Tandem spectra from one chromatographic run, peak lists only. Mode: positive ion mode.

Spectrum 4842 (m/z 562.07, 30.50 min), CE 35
553.7867 152
552.8882 74
552.2441 66
551.3040 63
546.7446 191
544.3098 133
543.2091 100
533.3290 102
532.6923 84
528.5609 60
525.7205 148
522.8077 146
504.0474 103
491.7532 47
490.1669 54
479.5760 127
465.2976 143
464.3067 100
448.4253 92
446.2889 78
445.1080 78
408.2722 319
407.2892 999
398.3616 47
368.2045 183
367.3411 627
341.1679 54

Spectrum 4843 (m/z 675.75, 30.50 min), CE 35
667.7674 44
664.3772 294
658.7216 106
657.2654 63
650.0834 999
630.1190 180
628.8550 235
610.9653 259
605.2634 486
585.0206 204
539.1403 145
533.9125 266
485.3725 120
459.1951 80
455.2721 374
300.3446 270
223.2166 120

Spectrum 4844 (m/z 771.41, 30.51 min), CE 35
760.1182 95
745.5517 999
742.5761 397
695.9880 169
623.1888 156
500.3423 80
483.4089 274
371.1266 187

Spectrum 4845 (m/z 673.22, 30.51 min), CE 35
663.6116 486
655.4337 379
654.3434 70
653.2962 447
643.7960 521
631.0338 999
619.7944 80
616.4814 631
592.8685 692
567.8677 254
562.5690 354
525.4956 63
516.3065 182
413.2881 98
355.4219 136
210.9938 141

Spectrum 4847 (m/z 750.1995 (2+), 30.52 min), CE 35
1460.6088 47
1424.9542 78
1232.6189 59
1035.3459 464
1003.5789 107
944.3660 227
942.6680 420
912.5925 102
871.1555 69
857.2130 83
850.6200 516
836.1954 40
834.2866 907
803.7899 909
799.8977 519
786.3120 105
785.5997 84
784.5721 60
727.3262 121
715.0148 999
707.9406 568
652.9268 525
651.4409 343
646.3217 102
608.6835 104
603.5202 122
595.5934 117
586.9434 188
364.0863 136

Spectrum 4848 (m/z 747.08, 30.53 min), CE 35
732.4034 44
724.7266 230
723.4041 999
717.7132 206
713.8339 213
704.9742 143
704.1257 78
693.4863 207
554.5401 129
547.3704 64
340.9314 72

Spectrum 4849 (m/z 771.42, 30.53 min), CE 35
747.1208 311
745.9924 999
742.9722 97
738.4112 728
727.2086 305
721.9004 776
673.0969 272
629.4443 77
512.4110 115
482.3157 196
465.4707 51
464.8013 116
454.4966 304
429.0738 208
384.2097 55
376.3804 92
336.3539 245

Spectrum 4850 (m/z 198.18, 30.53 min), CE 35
179.9510 603
163.2018 223
156.9985 999
151.8919 145
137.9926 332
137.1240 89
134.0009 200
127.9116 230
125.1578 181
120.9457 797
114.0463 180
110.9814 245
110.0560 183
109.0767 131
107.0822 855
99.9308 290
98.9828 301
96.8633 622
94.9248 569
85.1151 83
82.9871 459
80.9357 816
79.0506 475
71.9443 83

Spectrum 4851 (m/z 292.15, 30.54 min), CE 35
275.0602 67
274.2017 838
273.2176 278
256.2445 51
246.0873 999
245.0707 177
230.1208 70
206.0382 60
171.1949 42
169.9674 155
163.0226 107
144.9583 52
125.0807 226
123.9909 171

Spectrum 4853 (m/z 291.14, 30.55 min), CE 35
273.0883 999
245.1096 740
229.0833 66
224.1194 42
206.0332 61
169.9909 79
161.9365 57
124.0761 205

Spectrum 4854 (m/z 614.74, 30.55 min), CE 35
603.6843 318
602.5478 45
596.5197 126
595.2770 999
589.9254 175
587.5743 296
586.6494 238
585.4146 43
584.7029 194
583.6606 295
579.2233 69
565.6160 174
557.9864 300
553.3664 131
436.1078 131
358.2947 40
286.2119 183

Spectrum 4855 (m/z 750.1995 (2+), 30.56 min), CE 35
1146.7559 257
1054.5879 196
1039.7198 146
1030.6130 269
1029.5930 170
995.6819 517
979.3562 449
965.1099 343
945.0879 152
935.4921 189
928.9033 337
893.5884 394
892.5146 207
883.5341 360
870.4682 89
869.3865 239
857.2963 999
833.3345 426
831.0795 123
828.6184 749
798.9310 259
766.5844 105
730.0696 157
706.0070 240
704.4951 320
698.3592 330
686.7179 188
669.3814 241
648.7161 112
603.5277 123
602.1701 96
560.2145 200
504.4092 126
479.2068 139
418.5063 113
371.0815 131

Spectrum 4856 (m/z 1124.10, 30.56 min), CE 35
1096.4871 360
991.0811 999

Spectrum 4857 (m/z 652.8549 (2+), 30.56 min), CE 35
1137.5854 145
1136.6389 264
995.8929 246
946.6197 60
899.4891 54
898.4151 136
876.6375 63
851.6732 75
845.6596 53
800.6002 49
799.9166 63
793.2667 68
782.3011 57
760.3879 160
756.4498 257
755.4155 999
740.6271 51
739.1027 81
719.6631 70
690.0362 65
644.0192 174
635.6848 62
634.3890 91
617.7660 164
612.0833 83
605.0522 87
603.4660 80
595.7768 294
568.7952 102
551.9860 58
551.3735 130
550.4302 731
547.0043 89
504.9819 50
489.0861 111
407.4609 103

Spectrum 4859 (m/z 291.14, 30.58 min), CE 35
273.1713 999
255.0730 49
245.2071 944
228.9496 213
187.9395 78
170.0618 118
161.9442 116
124.0745 221

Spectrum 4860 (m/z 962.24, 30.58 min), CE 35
943.0552 999
935.3083 755
854.0444 854
799.3113 488
475.4944 262

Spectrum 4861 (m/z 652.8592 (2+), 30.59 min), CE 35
1136.6561 478
996.5881 85
995.8104 195
925.0784 77
899.6150 247
898.5615 275
859.6694 153
826.6351 104
811.9916 379
807.0323 77
801.1136 150
769.3718 136
763.6705 165
756.4668 223
755.5210 999
738.0179 149
729.3723 206
711.5676 91
644.0861 83
638.3913 76
617.4862 269
614.8287 80
604.2632 77
599.1111 90
595.5787 477
589.3287 101
569.4502 299
552.6595 112
551.2554 228
550.4442 897
547.0438 124
532.9464 115
522.6398 129
408.4848 144
407.4343 170
310.2730 99

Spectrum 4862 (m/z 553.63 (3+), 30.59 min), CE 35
894.2563 69
886.5621 62
855.5722 74
724.2755 114
723.5303 999
722.8717 319
721.1289 62
684.2706 72
681.2466 168
674.4717 190
673.6303 901
669.0322 137
665.7802 61
665.0651 66
663.0406 159
643.2465 135
621.1549 190
611.8892 312
601.8990 60
561.4640 56
537.4230 202
535.2953 101
519.4464 88
513.7161 126
512.8951 195
511.8923 104
495.8343 212
490.4573 146
485.7555 63
482.7764 206
476.8618 82
468.6396 52
447.2992 158
357.3945 95
314.2769 191
214.8372 59

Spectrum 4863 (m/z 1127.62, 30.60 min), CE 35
846.4490 999
612.3984 995

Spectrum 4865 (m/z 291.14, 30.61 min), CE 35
273.0753 999
255.1573 75
245.2048 785
229.1522 71
224.2141 42
206.0420 68
170.0725 117
161.9838 112
124.0487 224

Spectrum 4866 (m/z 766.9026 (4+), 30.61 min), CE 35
1997.8729 93
1996.3207 49
1992.4108 506
1972.7887 65
1961.3756 362
1957.3597 277
1947.7493 50
1939.2133 495
1924.5985 177
1915.1580 283
1908.2579 999
1902.2454 149
1896.6393 104
1859.5287 101
1848.6066 148
1846.5665 40
1830.2064 42
957.7521 90
919.8699 95
919.0696 133
913.3628 46
900.6580 47
685.3365 45

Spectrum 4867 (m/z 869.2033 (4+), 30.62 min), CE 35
1996.0270 739
1991.1482 104
1984.9739 187
1981.5736 233
1980.7660 384
1962.3839 172
1957.9265 70
1956.0494 51
1953.1874 518
1947.4730 103
1937.9100 877
1936.2371 118
1931.3119 102
1922.2371 58
1917.5476 284
1863.7777 117
1858.4381 119
1732.7185 86
1097.3390 589
1065.0187 165
1052.2089 42
1033.1481 57
1032.5436 76
1013.0078 68
905.9047 60
823.2850 999
819.1247 72
774.8892 82

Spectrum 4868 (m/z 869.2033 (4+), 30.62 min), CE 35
1999.2518 44
1995.4108 59
1987.0739 584
1982.4758 72
1954.1686 237
1949.0139 999
1944.3542 64
1922.6750 96
1919.5914 49
1764.1217 49
1097.2795 280
1065.0201 41
1032.9070 57
823.3998 442
774.8024 65

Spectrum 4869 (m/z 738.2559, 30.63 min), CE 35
720.2475 230
713.6461 45
707.7065 58
706.0704 310
700.7353 405
696.4953 189
680.3163 42
677.6868 51
609.2015 103
589.3132 999
572.3338 45
571.2348 124
528.6754 74
460.3735 306
442.2111 145
424.0911 58
407.1216 46
385.3096 80
332.1553 64

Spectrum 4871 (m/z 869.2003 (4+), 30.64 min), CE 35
1999.3142 310
1997.1827 93
1972.4714 67
1971.5165 42
1960.1604 231
1951.2760 999
1946.6389 248
1941.0696 202
1935.5848 174
1934.4393 549
1922.2565 57
1906.6412 153
1859.7878 60
1855.8832 115
1844.9744 50
1716.3547 72
1098.0740 103
1097.1799 64
1064.6915 60
876.0106 44
823.8542 235
823.2418 270

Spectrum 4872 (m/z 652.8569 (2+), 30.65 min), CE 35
1137.8245 213
1136.7468 486
1092.8857 86
996.8506 73
995.7483 201
899.7036 43
898.5325 142
830.6423 54
765.3448 59
763.8337 69
756.4466 286
755.4845 999
738.5674 117
734.5388 42
729.2033 100
727.0646 69
703.5036 46
678.7702 65
672.1934 80
643.4915 47
638.8821 61
635.5699 47
626.8981 57
618.2311 69
617.5105 283
605.7863 117
595.9969 154
595.3901 79
568.9507 363
551.5485 137
550.4589 965
546.8063 166
489.9694 77
462.8192 83
407.3676 190
310.1573 55

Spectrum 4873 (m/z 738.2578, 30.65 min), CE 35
723.4911 650
720.6720 123
719.8089 506
692.4633 284
645.6105 396
609.7809 103
591.4853 54
589.2391 999
571.9842 330
557.3766 43
550.6961 143
442.2203 110
424.3889 97
245.2727 186

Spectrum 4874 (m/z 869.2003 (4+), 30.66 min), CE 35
1999.8744 76
1984.4670 67
1975.1234 65
1969.8865 88
1968.2894 97
1950.9493 184
1946.0743 69
1943.8615 98
1939.1941 231
1931.3116 56
1902.8673 561
1879.3478 358
1853.0031 87
1097.8716 87
1097.2637 508
1064.9569 98
1032.5326 114
984.1533 64
823.4094 999

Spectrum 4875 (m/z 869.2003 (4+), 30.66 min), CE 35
1999.7142 738
1998.8348 97
1997.0339 483
1992.9650 48
1978.7562 99
1977.5453 87
1970.9562 185
1969.1901 88
1964.7679 72
1963.5823 133
1945.8143 76
1935.5774 117
1929.3702 61
1916.4255 50
1915.1656 41
1913.6233 44
1912.0267 49
1910.1215 141
1892.0045 356
1833.0857 51
1797.6322 159
1097.8555 287
1097.1187 189
1065.0320 246
905.7296 62
823.4312 999
774.9770 100

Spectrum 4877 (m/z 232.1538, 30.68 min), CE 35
172.9998 999
84.8520 284

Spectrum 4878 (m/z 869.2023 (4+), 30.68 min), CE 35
1996.2841 410
1992.2533 121
1988.7386 63
1987.8634 59
1984.9462 118
1980.8424 103
1978.9427 119
1971.5868 115
1957.2162 106
1947.8206 100
1931.6339 55
1921.5256 53
1919.0862 54
1907.9846 45
1903.6256 213
1883.8895 110
1870.3256 195
1851.4973 235
1838.3840 47
1734.8591 73
1097.6479 419
1096.9286 112
1065.3715 76
1064.6573 90
1032.3376 50
823.3423 999
774.8636 50

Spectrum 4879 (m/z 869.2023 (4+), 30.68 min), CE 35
1999.7903 74
1996.5463 106
1992.7831 158
1987.3191 52
1986.4803 66
1982.2828 445
1980.3767 383
1977.3191 361
1975.6726 126
1973.9983 43
1972.6589 257
1969.0004 50
1965.1350 107
1948.1029 163
1936.4308 54
1925.7362 43
1905.9135 100
1898.0074 65
1882.1932 117
1860.4391 135
1859.8215 999
1837.9911 45
1098.0129 65
1097.2568 97
1065.6218 48
1064.6329 43
824.1041 67
823.3717 267

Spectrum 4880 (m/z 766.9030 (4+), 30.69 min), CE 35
1996.8185 59
1990.3270 43
1985.5768 49
1980.5834 999
1968.9635 283
1951.5149 255
1938.7399 114
1930.8754 42
1912.3298 83
1757.5038 47
957.6741 82
863.3232 68

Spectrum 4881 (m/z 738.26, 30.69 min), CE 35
723.1529 77
720.2904 260
714.2103 53
713.5814 133
712.4224 65
702.3535 59
696.5956 44
694.4948 61
684.0336 49
673.9058 74
640.0329 48
636.5901 55
609.1656 134
589.2985 999
571.2465 134
459.9321 102

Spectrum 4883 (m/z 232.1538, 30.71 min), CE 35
172.9873 999
84.9395 315

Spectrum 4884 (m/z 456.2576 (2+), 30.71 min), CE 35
700.4968 57
699.5372 294
659.4481 235
658.5200 614
603.5436 116
602.4573 441
505.4779 183
447.2478 102
413.5048 61
407.2829 145
399.4462 267
398.8185 999
350.8657 143
350.2559 278
310.2191 303
254.2574 225
213.0825 62

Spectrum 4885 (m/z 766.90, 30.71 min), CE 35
755.9717 77
743.4154 66
742.6087 45
738.3568 220
691.2268 202
667.4230 53
665.7072 999
620.1950 55
606.5543 51
551.5665 50
497.3957 82
479.3753 81
443.0290 42
267.0999 110

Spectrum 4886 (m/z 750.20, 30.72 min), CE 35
691.1191 229
655.5042 999
603.3965 378
504.4739 83
471.2137 173
446.7258 166

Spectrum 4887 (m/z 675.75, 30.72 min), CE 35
657.2260 419
650.8086 999
643.6360 239
641.4571 450
640.6229 44
632.1775 782
625.4806 77
615.2062 329
611.9736 190
603.9745 59
591.5295 114
579.8387 184
578.8477 97
560.6649 287
547.8470 167
542.9808 371
526.8115 916
513.2585 129
459.3879 325
440.7144 364
428.2975 133
407.1349 592
394.3584 179
373.2632 217
313.2249 111

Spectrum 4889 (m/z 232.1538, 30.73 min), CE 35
173.0170 999
84.9050 299

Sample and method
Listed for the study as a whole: food metagenome, blank sample
MS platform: LTQ-FT (Thermo Fisher Scientific)
Run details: organism: food metagenome; food: Pork sausage Vienna
Dataset: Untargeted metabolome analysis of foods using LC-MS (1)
